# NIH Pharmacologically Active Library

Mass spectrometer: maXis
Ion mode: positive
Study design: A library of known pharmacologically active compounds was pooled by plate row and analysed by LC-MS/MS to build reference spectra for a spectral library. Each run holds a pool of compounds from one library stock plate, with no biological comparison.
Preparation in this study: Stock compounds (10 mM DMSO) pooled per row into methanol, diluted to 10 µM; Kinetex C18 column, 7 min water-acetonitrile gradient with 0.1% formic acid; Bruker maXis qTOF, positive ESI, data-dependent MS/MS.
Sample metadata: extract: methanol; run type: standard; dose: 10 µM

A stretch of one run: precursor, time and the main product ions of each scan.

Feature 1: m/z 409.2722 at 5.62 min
mz,intensity
320.2589,100
123.1250,47
150.0655,45
367.1248,43
233.1968,42
263.1399,42
311.8667,42
121.0622,41
147.1203,38
292.1782,35
280.1626,35
145.0635,34
340.3293,34
91.0588,31
273.9282,31
202.1089,30
257.1691,29
321.2039,28
268.8658,27
133.0660,24
229.1859,13
383.0120,4

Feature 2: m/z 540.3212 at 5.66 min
mz,intensity
235.0766,100
236.0851,79
442.4843,57
223.0799,48
224.0802,45
537.3406,45
237.0932,43
191.0951,40
305.0644,39
275.1975,37
311.0620,35
249.0374,32
215.8217,30
255.0412,30
376.9865,30
330.3637,30
219.0769,29
338.8719,29
263.0476,28
277.0678,28
340.0746,28
47.0022,27
200.9644,27
142.9378,26
188.9223,26
207.0842,26
260.1392,26
401.2062,26
470.6895,26
177.0827,24
323.0682,24
509.2610,24
268.0542,23
307.0767,23
381.0238,23
260.7141,22

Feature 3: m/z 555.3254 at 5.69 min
mz,intensity
289.1519,100
233.0935,63
290.1620,55
168.9364,25
421.4922,25
105.0727,24
274.0956,24
288.9310,23
326.9969,22
179.0452,22
323.2289,21
281.0289,21
307.1601,21
380.8254,21
451.7762,21
311.1881,20
339.1097,20
292.2116,20
327.1013,20
177.0310,19
473.0886,19
553.3184,19
312.2880,18
184.0410,18
334.8607,18
391.0141,18
311.9328,17
395.8303,17
203.0603,17
245.7383,17
251.0771,16
169.0269,16
464.2816,16
156.9920,15
300.9067,14
314.8925,14

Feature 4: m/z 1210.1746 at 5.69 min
mz,intensity
289.1541,100
233.0894,15
554.8316,13
225.9100,10
763.7748,10
807.8795,9
1086.8995,9
106.9519,9
659.8282,9
232.0446,8
305.9092,8
291.2258,8
729.7790,8
750.6201,8
943.9774,8
290.1637,8
307.1693,7
719.5993,7
438.3156,7
701.2768,7
882.0999,7
234.0925,7
618.2261,6
848.7459,6
996.9105,6
169.1098,6
656.5859,6
967.8049,6
47.9815,6
354.7638,6
707.6633,5
909.8426,5
291.1613,4
601.8815,4

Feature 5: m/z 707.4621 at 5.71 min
mz,intensity
181.0965,100
444.0599,97
159.0010,77
661.0104,75
376.8281,67
573.8190,65
213.1140,63
299.1523,63
396.8886,63
433.1437,62
246.0537,60
385.2273,58
465.0114,57
392.7402,53
603.3820,53
621.4277,53
661.4659,50
704.3536,50
661.3789,48
348.9069,47
489.2945,43
409.1142,42
662.4491,40
669.7688,37
498.7522,33
664.5612,30
486.2308,27
308.8895,25
665.9010,25
699.5288,22
566.0316,15
683.8261,15

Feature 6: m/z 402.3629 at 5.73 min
mz,intensity
283.2634,100
254.1396,36
284.2628,27
335.8892,26
392.2911,24
276.0867,23
373.0940,22
197.9766,22
92.0415,21
224.1013,21
341.2395,21
136.1162,21
359.1414,20
248.9565,19
283.0315,19
313.2143,19
163.1487,18
111.1145,18
119.9305,18
128.0653,18
293.1690,18
145.0084,17
162.9072,17
84.8791,17
225.1991,17
174.9020,16
184.9334,16
297.2966,16
177.1995,16
164.9228,15
221.8634,15
100.1162,15
326.1632,15
273.1151,14
351.1451,14
353.3676,13

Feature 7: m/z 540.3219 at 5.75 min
mz,intensity
236.0841,100
235.0754,67
269.0634,62
305.0637,42
237.0879,29
219.0803,27
263.0516,27
277.0669,24
509.2721,24
510.2723,19
251.0542,19
323.0734,15
307.0798,14
267.0476,13
223.0704,13
249.0359,12
207.0808,11
265.0709,10
325.0847,10
270.0654,9
218.0693,8
208.0865,8
190.0770,7
341.0798,7
293.0667,7
268.0555,7
266.0720,6
252.0582,6
244.0868,6
511.2678,6
306.0648,6
249.0959,6
238.0989,5
220.0869,5
264.0566,5
189.0762,5

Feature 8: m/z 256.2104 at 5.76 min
mz,intensity
256.2085,100
171.1064,38
172.1112,31
184.1103,30
196.0573,22
183.0301,21
225.1422,19
90.9031,19
198.1249,18
171.1582,18
101.9466,17
207.0563,17
157.0839,17
162.8995,17
109.1033,16
197.0506,16
196.7825,16
174.1158,15
195.0303,15
63.0565,14
205.1191,14
170.0949,14
197.1205,14
185.1203,13
192.8905,13
56.9022,13
210.1348,13
156.0848,13
189.0756,13
169.0867,12
188.9224,12
212.1430,12
154.0659,10
226.1467,10
164.0497,9

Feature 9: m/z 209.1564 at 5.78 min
mz,intensity
179.1044,100
137.0604,87
194.1253,81
209.1550,74
121.0731,50
153.0942,50
142.0659,50
151.1105,50
186.0936,50
167.0767,48
107.0838,43
150.8858,41
181.1180,40
193.1251,40
109.0140,39
163.0774,37
195.0943,37
95.0927,36
135.0831,36
117.0728,34
61.9629,31
88.9948,31
178.0987,29
109.0659,27
139.1607,26
161.1035,25
115.0637,21
145.9902,20
164.1033,16

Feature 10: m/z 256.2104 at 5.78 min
mz,intensity
171.1041,100
172.1128,49
184.1158,45
203.1031,40
87.9819,37
256.2116,35
185.1164,32
116.0565,30
157.0945,30
51.0767,29
218.9322,29
91.0550,28
140.9130,27
212.1477,27
156.0842,27
158.1109,27
198.1362,27
197.1149,26
79.0545,25
254.1680,24
133.0636,24
170.0898,24
180.0829,23
132.0919,23
171.1249,23
173.1193,23
189.0757,22
196.1131,22
234.0563,22
169.0867,20
254.1902,19
171.2103,18
171.1504,18
76.9295,17
62.9506,16
186.1261,16

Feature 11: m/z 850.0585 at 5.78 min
mz,intensity
846.5433,100
327.9266,62
540.3161,62
847.4836,62
625.0799,56
807.9998,56
278.9346,53
471.0828,53
393.4665,52
663.9562,50
716.7735,48
500.1401,47
175.1389,45
236.0855,44
677.0151,44
117.0879,43
407.9679,43
698.0087,43
168.0608,42
434.2133,42
564.2623,42
735.5012,42
530.7179,41
732.3038,41
111.9763,40
554.1342,40
308.0088,38
515.2117,38
198.0969,37
222.9496,37
408.1931,37
678.0823,37
624.4133,36
652.6913,36
808.9762,36
732.3685,33

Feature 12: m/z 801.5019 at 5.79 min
mz,intensity
801.4932,100
199.0926,21
407.1794,21
500.8926,20
664.7719,20
235.0744,19
318.1186,18
158.9634,17
537.3824,17
567.2778,17
594.7213,17
243.1218,16
383.1287,16
397.2457,16
408.2132,16
439.8760,16
626.8775,16
332.9627,15
587.0773,15
457.8379,13
570.2729,13
471.8434,13
540.2930,13
301.1420,13
340.3024,13
394.2209,13
559.4080,13
644.0608,13
301.8642,12
367.3077,11
177.0458,11
347.9263,11
534.8616,11
435.0431,10
758.6143,10
352.8289,9

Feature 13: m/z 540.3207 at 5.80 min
mz,intensity
236.0820,100
269.0635,88
235.0746,69
305.0647,68
509.2729,39
207.0780,37
277.0687,36
237.0883,32
510.2473,30
306.0634,30
270.0688,27
249.0413,27
307.0741,25
263.0497,23
221.0904,22
324.0819,22
219.0812,22
265.0640,18
293.0642,18
323.0771,17
308.0544,15
407.1709,13
251.0526,13
451.5065,13
238.0949,12
510.2851,12
311.3749,12
264.0533,12
386.9719,12
193.9536,11
230.8280,11
251.0861,11
255.0479,11
226.2636,11
227.8831,11
325.0932,11

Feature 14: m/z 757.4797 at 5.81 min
mz,intensity
554.2939,100
260.1428,79
132.9891,77
165.0890,77
136.0720,75
148.9389,75
169.0946,75
392.2281,75
273.1415,74
287.1599,74
353.1470,74
408.2014,74
135.0015,72
737.5056,68
370.3007,66
443.7921,66
410.8395,62
519.7986,62
709.3708,62
218.0733,60
371.1733,60
538.4075,60
407.1707,55
264.8409,53
447.7168,53
562.7839,53
411.2592,51
524.2823,51
376.2029,49
420.0071,49
618.5690,49
754.0391,49
413.2433,47
553.2120,47
738.4409,47
495.3140,45

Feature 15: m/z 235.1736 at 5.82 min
mz,intensity
235.1725,100
179.1058,76
95.0500,74
123.0450,59
135.0465,45
219.1393,41
107.0490,39
135.0794,30
177.1253,26
133.1025,25
120.0941,22
117.0707,22
124.9559,22
165.0890,22
78.8900,22
134.1011,22
155.0433,21
60.9379,21
107.0881,21
143.0806,21
163.0763,21
174.1028,21
193.9313,21
48.9292,20
119.0472,19
178.9657,19
180.0777,19
191.1063,19
119.0777,19
137.0884,19
116.0587,18
160.0796,18
180.1098,18
105.0709,18
149.0555,18
149.1016,18

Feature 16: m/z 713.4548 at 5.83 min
mz,intensity
235.1814,100
221.2531,98
428.0767,94
266.1769,86
214.1265,76
473.8127,73
545.3569,73
174.0923,70
126.1021,68
239.8836,68
506.1136,68
508.2695,65
549.3800,65
179.1601,64
289.1515,64
435.2302,64
303.1452,62
315.1828,62
327.1848,62
394.8417,61
544.7296,59
63.0012,58
391.8143,58
587.6613,58
354.1987,56
465.1922,55
625.3888,55
665.0494,55
595.9794,51
600.0775,51
682.4379,50
711.4925,50
295.8605,48
577.0995,48
365.1559,47
348.1752,45

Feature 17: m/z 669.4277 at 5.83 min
mz,intensity
155.0761,100
201.0708,95
407.1871,90
163.2097,86
184.1115,86
418.1451,86
298.9771,84
382.2646,82
156.0934,81
246.1039,81
437.3795,79
184.0656,77
331.1700,77
434.8732,77
439.2504,77
389.2263,74
612.3082,74
227.1358,73
339.1581,73
627.1769,73
281.0561,71
557.2826,71
559.2859,71
542.7386,69
199.0923,66
337.0976,66
394.8417,66
455.2653,66
374.8529,65
516.7672,65
463.6909,63
213.1171,61
463.2539,61
579.9431,61
452.8352,60
200.0965,58

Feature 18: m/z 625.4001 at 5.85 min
mz,intensity
625.3923,100
243.1170,10
553.3004,9
518.4059,8
584.5578,8
214.1264,7
506.9867,7
200.0992,7
342.0964,7
434.0846,7
64.8903,7
141.0535,7
339.9316,7
375.2150,7
524.1496,6
199.0898,6
195.1471,6
170.0793,6
184.1114,6
227.1204,6
421.3089,6
341.2613,5
566.8560,5
623.3195,5
171.0631,5
348.1490,5
429.9314,5
506.8746,5
588.9208,5
576.2532,5
288.1506,5
358.1875,5
376.1948,5
261.8628,5
391.8685,5
585.1161,5

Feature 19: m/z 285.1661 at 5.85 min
mz,intensity
173.0384,100
95.0497,55
174.0409,29
147.1158,24
132.0965,19
183.0974,18
197.0981,17
148.1794,17
105.0831,16
166.1646,15
272.1324,15
160.9898,15
91.0520,14
121.8320,14
105.0668,14
144.0942,14
163.8204,13
229.0983,13
97.0062,13
118.0850,13
131.0828,13
77.9330,13
107.0941,13
117.0695,13
211.1313,13
96.0500,12
148.1140,12
141.0075,12
202.1087,12
243.0566,12
121.0906,12
125.0938,11
138.9917,11
193.0868,11
245.0246,11
115.0573,11

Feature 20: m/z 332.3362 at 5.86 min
mz,intensity
240.2691,100
241.2621,25
221.0606,18
102.9296,16
219.0430,16
225.9432,16
260.9232,15
197.2406,14
188.9990,13
332.3358,13
149.0991,13
330.7148,12
88.9835,11
203.1031,11
91.0565,11
221.1346,11
284.8591,11
276.0501,10
116.0586,9
207.0648,9
275.1052,9
222.0293,8
330.3205,6
215.0710,5

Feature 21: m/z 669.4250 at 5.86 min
mz,intensity
669.4218,100
390.4088,45
309.0260,39
437.2043,35
123.0808,30
659.4559,29
336.9403,27
456.3145,27
311.3008,26
144.0942,25
151.8334,25
386.2358,25
404.0658,25
566.8464,25
309.1275,24
375.1302,24
566.9412,23
199.0954,23
216.1055,23
453.0848,23
271.1451,22
354.1385,22
494.0166,21
574.1530,21
419.2117,20
478.7118,20
379.8788,19
603.1671,19
383.2143,19
446.8114,19
635.3221,19
228.9959,18
441.9823,18
443.6994,18
667.4377,18
431.2488,17

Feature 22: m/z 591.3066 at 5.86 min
mz,intensity
307.1418,100
588.4089,22
192.0649,16
308.1490,16
107.9629,15
185.9442,14
342.0633,14
570.1445,14
309.2010,13
347.9930,13
151.0129,13
480.7606,13
233.0404,12
309.1765,12
158.0963,11
292.1848,11
345.1771,11
423.1533,11
461.9651,11
353.1542,11
221.1346,10
385.1609,10
476.2589,10
501.3024,10
308.2253,10
193.0398,8
308.7917,8
347.9448,8
316.1727,8
421.1945,8
203.8867,7
386.8071,7
480.1717,7
307.7747,7
328.2763,6
252.9573,6

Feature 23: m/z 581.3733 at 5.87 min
mz,intensity
581.3712,100
353.1466,16
253.0365,16
111.0410,15
257.1370,15
509.2702,15
546.7098,14
155.0704,14
138.9964,13
315.9427,13
170.9708,13
331.1688,12
385.8135,12
484.0040,12
142.0659,12
127.0335,12
164.8715,11
469.2701,11
243.1186,11
251.1310,11
443.1210,11
457.1864,11
183.1014,11
245.0900,10
332.1424,10
139.0715,10
143.0473,10
314.0741,10
180.9305,10
315.1757,9
370.7792,9
579.5017,9
304.9426,9
519.0366,9
578.0652,9
369.1484,9

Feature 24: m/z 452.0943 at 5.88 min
mz,intensity
369.1407,100
405.1627,61
355.0267,37
368.0059,37
404.9584,37
227.9460,34
114.0986,33
436.3433,33
151.0887,32
307.0070,32
449.2801,32
330.1143,30
351.1224,30
352.1338,30
295.2477,28
315.6810,28
227.9941,27
320.8364,27
419.1807,27
440.0596,27
447.1606,26
317.1644,23
373.1321,23
450.2339,22
220.0585,21
407.1803,20
335.1816,19
267.3047,17
347.0654,14
190.0045,7

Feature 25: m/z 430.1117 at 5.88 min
mz,intensity
138.9969,100
140.9889,59
313.2035,39
114.1560,33
188.1572,32
309.2639,32
406.2451,32
317.9979,27
327.1953,27
353.1504,27
289.9098,27
236.1558,23
139.9978,23
158.9659,23
388.2724,23
121.1037,22
380.2124,22
129.0106,21
217.0222,20
387.1320,20
309.0155,18
405.1426,18
186.7783,9
323.7627,9
310.2763,6
379.0956,6

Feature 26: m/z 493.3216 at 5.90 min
mz,intensity
133.0636,100
355.1619,96
148.0003,94
338.9014,92
178.8938,90
282.1348,90
342.9622,88
383.1361,86
232.0935,84
142.9498,82
266.9893,82
200.1049,78
423.1644,78
346.8283,76
260.1041,74
317.1149,74
357.1639,74
393.2100,74
401.1747,72
346.0023,70
229.0472,68
259.1805,68
419.1712,68
441.7565,68
337.3790,66
422.2124,66
287.9951,64
317.7426,64
196.0239,62
243.1156,62
259.1100,62
344.1168,60
482.3200,60
491.2647,60
491.3618,60
387.1518,58

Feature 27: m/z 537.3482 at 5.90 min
mz,intensity
537.3448,100
277.0664,33
509.2642,25
199.1123,21
494.0256,20
327.1847,19
235.0745,19
171.0724,18
188.0672,18
186.0882,18
330.9177,17
382.0621,17
341.0997,17
344.8001,16
218.0778,16
535.3314,16
266.1119,16
267.0522,15
307.0665,15
237.0928,15
252.0940,15
271.1157,15
273.1874,15
304.1370,15
476.2244,15
511.3206,14
379.9138,14
323.0828,14
371.1666,14
409.9886,14
156.0983,13
363.1656,13
235.9021,13
238.0099,13
305.0735,13
493.2827,13

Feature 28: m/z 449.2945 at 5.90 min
mz,intensity
419.1806,100
215.1003,90
185.0146,78
301.0799,78
200.9702,75
351.1300,74
341.2467,72
378.1508,72
156.0734,65
339.1726,63
194.9137,59
296.1960,59
348.2605,57
149.0943,56
311.2097,56
333.4097,54
447.3039,54
366.1339,53
367.1292,53
155.0705,51
423.1636,51
384.1540,50
443.9051,50
289.0567,49
405.1696,49
242.8054,47
401.1660,47
197.9793,44
387.1597,43
288.8604,40
349.6696,40
365.1444,38
204.9624,37
305.0366,37
408.1288,37
315.1721,35

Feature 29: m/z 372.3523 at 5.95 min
mz,intensity
142.1633,100
202.1803,43
370.3728,40
233.0707,32
195.1776,28
100.1081,27
240.9511,27
97.1002,26
136.9298,25
119.0884,24
127.9413,24
136.9904,24
99.9568,22
311.3042,20
87.0361,19
169.8743,18
202.9953,18
279.9258,17
143.1568,14
179.1785,7

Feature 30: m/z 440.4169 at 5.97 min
mz,intensity
283.2642,100
340.3187,88
341.3242,33
284.2693,18
102.0929,16
123.1183,11
285.2708,10
301.2870,9
220.9067,9
46.0655,8
138.0547,7
203.9975,7
203.0379,7
287.0939,7
184.1735,7
239.0795,7
103.0972,7
241.0840,7
296.8161,7
137.8607,6
267.8549,6
414.1172,6
139.1536,6
146.9923,6
198.9325,6
352.6755,6
317.1537,6
137.1326,6
160.9595,6
185.9849,6
316.1267,6
116.9544,6
184.0597,6
300.2919,6
184.9197,5
115.1192,5

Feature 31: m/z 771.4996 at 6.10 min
mz,intensity
219.0619,100
524.0770,91
124.1208,84
301.1352,81
186.0955,78
706.9289,78
645.1525,76
535.8336,74
421.1825,72
523.2572,72
448.9598,71
501.7752,71
183.1002,67
294.8958,67
685.3789,67
688.9001,67
728.0072,67
337.2109,65
348.1974,64
693.6986,64
507.2549,62
694.6425,62
540.0573,60
276.1198,59
296.8986,57
545.0455,57
232.0936,55
496.1868,55
701.3624,55
640.6864,53
647.9359,53
399.1801,50
513.7809,50
529.2474,50
653.8616,50
475.8554,47

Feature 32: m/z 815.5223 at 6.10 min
mz,intensity
308.8758,100
541.1077,91
674.9352,89
683.0514,88
346.7988,86
604.0721,81
325.2185,75
332.9738,75
538.4084,75
423.8744,70
314.8755,68
102.1034,67
128.9497,67
261.1838,67
600.3553,67
705.0992,67
362.1045,65
540.9086,65
576.1293,65
441.7482,63
302.1549,61
226.9436,58
268.9474,58
463.2538,58
542.2936,58
215.1674,56
369.7607,54
704.5444,54
301.1455,53
423.1699,53
539.4192,53
291.0668,51
375.1959,51
375.9095,51
442.8239,51
695.9597,51

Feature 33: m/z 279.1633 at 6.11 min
mz,intensity
149.0241,100
121.0286,16
150.0276,12
149.0602,4

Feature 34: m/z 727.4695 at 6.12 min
mz,intensity
727.4616,100
316.9518,7
685.4308,7
46.0344,6
271.1418,6
145.0539,6
685.0032,6
200.0936,6
216.0909,6
463.0352,6
642.3682,5
274.1587,5
321.8961,5
250.0851,5
392.9377,5
257.1307,5
361.1967,5
383.2144,5
480.2459,5
243.1187,5
381.1251,5
664.3718,5
248.0842,4
646.0322,4
252.0434,4
292.2291,4
641.3344,4
186.0909,4
259.8474,4
447.3249,4
725.4209,4
473.8299,4
281.1961,4
332.8575,4
334.2896,4
463.2794,4

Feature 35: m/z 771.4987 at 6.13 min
mz,intensity
387.1988,100
531.1169,89
267.0770,78
459.1803,73
553.3146,72
147.0020,70
149.0189,69
493.2871,66
753.6669,64
541.1584,62
362.8964,61
520.9059,59
685.3835,59
398.2261,58
552.1074,58
520.9559,56
587.9940,56
446.1512,55
311.1219,53
317.2425,53
333.1662,53
675.1160,53
107.9650,52
523.2935,52
721.0480,52
301.1454,50
557.7288,50
681.6838,50
265.1485,48
431.2490,48
684.6907,48
725.9356,48
456.1998,47
616.5555,45
671.3256,42
727.8512,42

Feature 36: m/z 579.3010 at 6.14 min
mz,intensity
301.1407,100
245.0771,14
302.1411,12
449.3685,7
452.7289,7
295.0904,7
125.1650,6
284.8388,6
292.8893,6
577.3428,6
222.8633,6
229.8429,6
79.9061,6
299.1419,6
158.0387,6
224.9062,6
312.8407,6
332.8572,6
201.0603,5
305.0502,5
458.9881,5
309.9993,5
420.8880,5
551.8031,5
480.7822,5
485.7305,5
140.9176,5
222.9970,5
347.1617,5
66.0659,5
138.0640,5
462.2002,5
68.9652,4
182.9116,4
149.0237,4
210.1434,4

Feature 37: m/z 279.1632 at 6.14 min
mz,intensity
149.0240,100
121.0276,15
150.0262,11
122.0326,4

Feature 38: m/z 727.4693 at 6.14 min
mz,intensity
727.4596,100
685.4322,20
686.4211,10
331.1782,9
361.1957,8
388.2801,8
236.1710,8
377.9454,8
447.2109,8
287.0533,7
494.0518,7
661.2764,7
686.4612,7
720.6039,7
319.3052,7
516.1470,7
529.1003,7
629.0267,7
244.1623,7
310.2096,7
724.9541,7
301.1353,6
596.6688,6
639.6283,6
156.0782,6
404.1776,6
479.2299,6
398.1107,6
599.9061,6
222.9881,6
541.9686,6
45.9062,6
337.1192,6
347.1691,5
687.4374,5
711.5342,5

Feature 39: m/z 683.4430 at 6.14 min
mz,intensity
598.3131,100
597.3216,89
243.1196,76
341.0406,73
171.0670,68
283.2656,67
271.1520,63
628.9318,63
264.0702,60
365.6767,60
652.4183,60
443.3053,59
465.2389,59
113.0550,57
214.0127,57
287.1781,57
382.7117,57
463.2491,57
215.0884,56
375.1840,56
405.1505,56
457.9909,56
565.1038,56
597.0967,56
611.6182,56
187.1021,55
440.2056,55
107.9712,52
140.9106,52
189.1193,52
216.0908,52
287.1545,52
439.2039,52
383.7520,51
496.2750,51
573.5186,51

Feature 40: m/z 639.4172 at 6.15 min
mz,intensity
186.0934,100
375.1985,80
67.9656,79
301.1360,77
288.1401,65
259.1139,64
251.1183,63
188.0643,62
362.2670,62
365.1745,62
414.3277,62
497.3485,59
348.1711,56
106.9581,54
199.0917,54
274.1124,54
361.2374,54
127.0312,53
200.1048,53
236.0426,53
554.2791,53
632.0052,53
215.8568,52
403.1899,52
241.1056,51
392.1960,51
553.2863,51
627.3556,51
180.0828,49
183.0516,49
279.0574,49
312.9076,49
375.4153,49
449.8665,49
142.0635,48
248.9280,48
